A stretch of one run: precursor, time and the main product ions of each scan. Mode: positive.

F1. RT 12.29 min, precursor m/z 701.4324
121.058 <7%>
123.039 <22%>
137.055 <8%>
183.062 <6%>
184.073 <18%>
193.080 <6%>
195.099 <8%>
209.079 <8%>
211.090 <8%>
237.111 <6%>
237.149 <6%>
253.106 <7%>
255.121 <7%>
341.157 <12%>
381.201 <7%>
385.179 <6%>
387.196 <8%>
397.188 <8%>
698.485 <8%>
699.487 <8%>
699.551 <8%>
701.433 <100%>

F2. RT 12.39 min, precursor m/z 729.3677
123.038 <27%>
137.057 <12%>
179.063 <7%>
179.103 <7%>
181.084 <12%>
184.072 <100%>
193.084 <11%>
195.100 <7%>
209.078 <8%>
223.092 <10%>
237.109 <8%>
255.120 <12%>
305.168 <9%>
329.155 <10%>
353.165 <9%>
365.197 <8%>
369.190 <7%>
385.186 <10%>
391.248 <7%>
407.205 <8%>
685.432 <7%>
727.387 <8%>

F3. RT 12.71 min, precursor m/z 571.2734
123.039 <100%>
137.054 <46%>
165.086 <28%>
179.066 <34%>
179.103 <32%>
181.082 <83%>
195.098 <39%>
197.078 <60%>
209.076 <43%>
211.097 <37%>
237.108 <35%>
251.124 <45%>
253.101 <30%>
255.117 <38%>
267.120 <47%>
269.137 <34%>
309.131 <29%>
313.160 <45%>
325.163 <57%>
329.156 <46%>
365.162 <33%>
569.489 <64%>

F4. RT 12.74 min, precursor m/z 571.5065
121.059 <12%>
123.038 <20%>
137.055 <23%>
165.049 <6%>
181.084 <17%>
193.084 <9%>
195.096 <8%>
197.077 <9%>
207.099 <12%>
209.075 <11%>
211.097 <7%>
237.110 <14%>
253.143 <7%>
255.122 <10%>
267.119 <11%>
279.121 <7%>
309.173 <6%>
313.160 <9%>
329.160 <6%>
381.190 <7%>
569.493 <19%>
571.506 <100%>

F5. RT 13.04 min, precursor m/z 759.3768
123.039 <42%>
137.054 <11%>
165.052 <9%>
177.089 <11%>
181.084 <22%>
184.073 <100%>
193.081 <18%>
195.099 <14%>
197.078 <12%>
209.074 <9%>
211.093 <13%>
223.095 <10%>
235.130 <10%>
237.110 <24%>
251.089 <8%>
253.104 <10%>
255.121 <22%>
339.176 <10%>
353.160 <10%>
383.168 <12%>
397.185 <10%>
441.212 <9%>

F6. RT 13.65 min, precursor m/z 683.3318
121.059 <17%>
123.039 <100%>
137.055 <47%>
165.052 <20%>
179.102 <15%>
181.082 <41%>
183.061 <19%>
193.083 <27%>
195.099 <25%>
197.078 <23%>
209.077 <38%>
223.093 <30%>
235.131 <18%>
237.109 <26%>
251.091 <15%>
251.125 <15%>
255.122 <46%>
267.124 <21%>
307.152 <14%>
313.164 <18%>
323.149 <24%>
329.157 <15%>

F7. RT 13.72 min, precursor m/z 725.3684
123.039 <5%>
137.054 <3%>
181.082 <3%>
495.264 <2%>
685.437 <100%>
686.439 <43%>
687.444 <10%>

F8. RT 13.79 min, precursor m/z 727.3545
123.039 <21%>
137.055 <12%>
177.089 <5%>
181.082 <10%>
193.083 <5%>
223.094 <4%>
237.112 <9%>
251.120 <5%>
253.104 <5%>
255.122 <10%>
295.154 <7%>
311.148 <5%>
325.163 <4%>
351.180 <6%>
365.190 <5%>
369.197 <7%>
385.184 <6%>
387.209 <5%>
411.236 <6%>
685.441 <100%>
686.441 <39%>
687.447 <11%>

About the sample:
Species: Homo sapiens
MS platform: maXis
Sample: clinical group: cystic fibrosis; extract: ethyl acetate and methanol; material: sputum; method: Bruker maXis Impact II, C18 reversed-phase LC-MS/MS
Project: Longitudinal CF Sputum Samples
Tags: Cystic Fibrosis
Accession: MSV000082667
